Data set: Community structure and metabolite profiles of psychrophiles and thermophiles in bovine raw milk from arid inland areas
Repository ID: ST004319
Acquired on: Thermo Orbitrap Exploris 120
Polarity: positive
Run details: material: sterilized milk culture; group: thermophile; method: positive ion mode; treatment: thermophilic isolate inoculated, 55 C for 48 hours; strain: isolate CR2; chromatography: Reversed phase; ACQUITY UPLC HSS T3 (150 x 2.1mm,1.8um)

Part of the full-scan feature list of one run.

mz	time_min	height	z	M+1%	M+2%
952.8215	0.72	1.5e5	-	-	-
987.7788	0.72	1.4e5	-	-	-
308.8902	0.72	1.3e5	-	-	-
638.8148	0.72	1.3e5	-	-	-
615.8294	0.72	1.3e5	-	-	-
374.8832	0.72	1.3e5	-	-	-
851.8020	0.72	1.2e5	-	-	-
738.8260	0.72	1.2e5	-	-	-
806.8135	0.72	1.1e5	-	-	-
673.8484	0.72	1.1e5	-	-	-
910.7631	0.72	1.1e5	-	-	-
608.8670	0.72	1.1e5	-	-	-
238.9075	0.72	1.1e5	-	-	-
292.9150	0.72	1.0e5	-	-	-
715.8278	0.72	9.4e4	-	-	-
314.0977	0.72	8.5e4	-	-	-
217.1050	0.72	8.0e4	-	-	-
677.8007	0.72	7.6e4	-	-	-
978.7531	0.72	7.1e4	-	-	-
195.1213	0.72	6.4e4	-	-	-
576.8455	0.73	5.6e5	-	-	-
106.9506	0.73	5.3e5	-	-	-
712.8196	0.73	4.6e5	1	20	22
780.8074	0.73	4.2e5	1	27	24
848.7948	0.73	3.7e5	1	25	32
990.7891	0.73	3.5e5	1	22	-
916.7824	0.73	3.5e5	-	-	-
744.8434	0.73	3.4e5	1	21	-
812.8314	0.73	3.0e5	-	-	-
225.9152	0.73	3.0e5	-	-	-
349.8924	0.73	3.0e5	-	-	-
676.8568	0.73	2.8e5	-	-	-
880.8216	0.73	2.7e5	-	-	-
767.8415	0.73	2.6e5	-	-	-
914.8146	0.73	2.6e5	-	-	-
317.1153	0.73	2.5e5	-	-	-
778.8387	0.73	2.4e5	-	-	-
846.8277	0.73	2.4e5	-	-	-
804.8463	0.73	2.3e5	-	-	-
710.8509	0.73	2.3e5	-	-	-
984.7701	0.73	2.3e5	-	-	-
877.8109	0.73	2.2e5	1	85	-
888.8081	0.73	2.1e5	1	41	-
736.8581	0.73	2.1e5	-	-	-
982.8008	0.73	2.1e5	-	-	-
820.8203	0.73	2.0e5	1	44	-
809.8230	0.73	1.9e5	-	-	-
592.8172	0.73	1.9e5	-	-	-
911.8074	0.73	1.9e5	-	-	-
752.8314	0.73	1.9e5	1	51	-
948.8087	0.73	1.8e5	-	-	-
919.7891	0.73	1.8e5	-	-	-
524.8300	0.73	1.8e5	-	-	-
707.8416	0.73	1.8e5	-	-	-
692.8300	0.73	1.7e5	-	-	-
361.8902	0.73	1.7e5	-	-	-
741.8361	0.73	1.7e5	-	-	-
945.7985	0.73	1.7e5	-	-	-
903.8189	0.73	1.7e5	-	-	-
728.7925	0.73	1.6e5	-	-	-
684.8444	0.73	1.6e5	-	-	-
389.8852	0.73	1.6e5	-	-	-
414.9404	0.73	1.5e5	-	-	-
843.8174	0.73	1.5e5	-	-	-
825.7993	0.73	1.5e5	-	-	-
796.7793	0.73	1.4e5	-	-	-
817.8087	0.73	1.4e5	-	-	-
210.9779	0.73	1.4e5	-	-	-
828.8058	0.73	1.4e5	1	57	-
962.7776	0.73	1.4e5	-	-	-
547.8411	0.73	1.4e5	-	-	-
550.9158	0.73	1.4e5	-	-	-
482.9283	0.73	1.3e5	-	-	-
893.7868	0.73	1.3e5	-	-	-
252.8763	0.73	1.2e5	-	-	-
359.2409	0.73	1.2e5	-	-	-
979.7943	0.73	1.2e5	-	-	-
646.8323	0.73	1.2e5	-	-	-
578.8448	0.73	1.2e5	-	-	-
961.7747	0.73	1.1e5	-	-	-
686.8899	0.73	1.1e5	-	-	-
964.7797	0.73	1.1e5	-	-	-
885.7949	0.73	1.1e5	-	-	-
932.7542	0.73	1.1e5	-	-	-
874.8021	0.73	1.1e5	-	-	-
920.2939	0.73	9.4e4	-	-	-
618.9031	0.73	9.2e4	-	-	-
942.7892	0.73	8.8e4	-	-	-
779.3399	0.73	8.3e4	-	-	-
918.7850	0.73	7.9e4	-	-	-
615.1404	0.73	7.6e4	-	-	-
670.8383	0.73	7.4e4	-	-	-
302.8993	0.73	7.0e4	-	-	-
722.8513	0.73	6.0e4	-	-	-
429.2407	0.73	5.9e4	-	-	-
258.8996	0.73	5.4e5	-	-	-
462.8622	0.73	4.1e5	-	-	-
275.8918	0.73	3.9e5	-	-	-
394.8747	0.73	3.4e5	-	-	-
306.8949	0.73	3.4e5	-	-	-
281.9048	0.73	3.1e5	-	-	-
122.9246	0.73	3.0e5	-	-	-
598.8372	0.73	3.0e5	-	-	-
666.8244	0.73	2.8e5	-	-	-
734.8116	0.73	2.5e5	1	27	-
621.8425	0.73	2.2e5	-	-	-
456.8427	0.73	2.2e5	-	-	-
802.7985	0.73	2.2e5	-	-	-
870.7852	0.73	2.1e5	-	-	-
938.7733	0.73	2.0e5	-	-	-
184.8891	0.73	2.0e5	-	-	-
783.8148	0.73	1.8e5	1	34	-
757.8133	0.73	1.8e5	-	-	-
388.8548	0.73	1.8e5	-	-	-
660.8052	0.73	1.6e5	-	-	-
326.8873	0.73	1.5e5	-	-	-
689.8283	0.73	1.4e5	-	-	-
749.8229	0.73	1.4e5	-	-	-
956.7976	0.73	1.4e5	-	-	-
726.8245	0.73	1.3e5	-	-	-
864.7673	0.73	1.3e5	-	-	-
190.9122	0.73	9.9e4	-	-	-
863.8007	0.73	9.1e4	-	-	-
346.9529	0.73	8.7e4	-	-	-
128.0683	0.73	8.7e4	-	-	-
193.1313	0.73	8.5e4	-	-	-
889.3084	0.73	7.5e4	2	119	-
176.9363	0.73	6.5e4	-	-	-
530.8496	0.74	3.1e5	-	-	-
106.0863	0.74	2.4e5	-	-	-
760.8178	0.74	1.3e5	-	-	-
485.8671	0.74	1.1e5	-	-	-
291.8659	0.74	9.1e4	-	-	-
322.8687	0.74	8.3e4	-	-	-
472.8141	0.74	7.6e4	-	-	-
365.8664	0.74	6.0e4	-	-	-
312.9022	0.74	5.8e4	-	-	-
320.8686	0.74	2.2e5	-	-	-
162.9072	0.74	1.7e5	-	-	-
297.8787	0.74	6.9e4	-	-	-
100.5100	0.75	3.7e5	-	-	-
761.2328	0.75	7.3e4	-	-	-
134.1177	0.76	4.1e5	-	-	-
596.1733	0.76	1.1e5	-	-	-
515.1448	0.76	2.5e5	2	42	-
162.9983	0.76	1.6e5	-	-	-
757.1987	0.76	1.4e5	-	-	-
507.1561	0.76	1.3e5	2	78	-
501.0815	0.76	1.2e5	-	-	-
303.8842	0.76	1.1e5	-	-	-
276.8970	0.76	1.1e5	-	-	-
507.1302	0.76	1.1e5	-	-	-
190.9933	0.76	9.4e4	-	-	-
258.8867	0.76	6.6e4	-	-	-
111.0203	0.77	4.9e5	-	-	-
434.1182	0.77	2.9e5	2	43	-
199.9881	0.77	2.8e5	-	-	-
523.1309	0.77	2.5e5	2	59	-
158.0030	0.77	2.5e5	-	-	-
426.1297	0.77	2.3e5	-	-	-
595.1464	0.77	2.2e5	-	-	-
387.0879	0.77	2.0e5	-	-	-
867.2372	0.77	1.4e5	-	-	-
100.0111	0.77	1.3e5	-	-	-
882.1939	0.77	1.2e5	-	-	-
262.0843	0.77	1.2e5	-	-	-
195.9935	0.77	1.1e5	-	-	-
101.5088	0.77	1.0e5	-	-	-
167.9775	0.77	8.9e4	-	-	-
172.0946	0.77	8.6e4	-	-	-
589.1291	0.77	8.5e4	-	-	-
120.0237	0.77	8.5e4	-	-	-
588.1827	0.77	7.7e4	-	-	-
169.9776	0.77	6.6e4	-	-	-
143.0341	0.77	6.2e4	-	-	-
264.0767	0.77	5.0e5	-	-	-
442.1047	0.77	4.5e5	2	34	-
345.1032	0.77	4.1e5	2	48	-
171.9931	0.77	3.9e5	-	-	-
110.0201	0.77	3.6e5	-	-	-
427.0764	0.77	3.6e5	-	-	-
156.9661	0.77	2.7e5	-	-	-
362.0793	0.77	2.5e5	2	38	-
115.9642	0.77	2.4e5	-	-	-
137.9876	0.77	2.2e5	-	-	-
228.0575	0.77	1.9e5	-	-	-
220.0685	0.77	1.7e5	-	-	-
197.0325	0.77	1.6e5	-	-	-
443.1052	0.77	1.6e5	1	39	-
449.0680	0.77	1.6e5	-	-	-
604.1575	0.77	1.5e5	2	43	-
204.9670	0.77	1.5e5	-	-	-
464.0226	0.77	1.3e5	-	-	-
126.9721	0.77	1.3e5	-	-	-
465.0300	0.77	1.2e5	-	-	-
237.0440	0.77	1.1e5	-	-	-
241.8838	0.77	7.6e4	-	-	-
705.1847	0.78	4.3e5	1	30	-
154.9904	0.78	3.7e5	-	-	-
246.1103	0.78	3.5e5	-	-	-
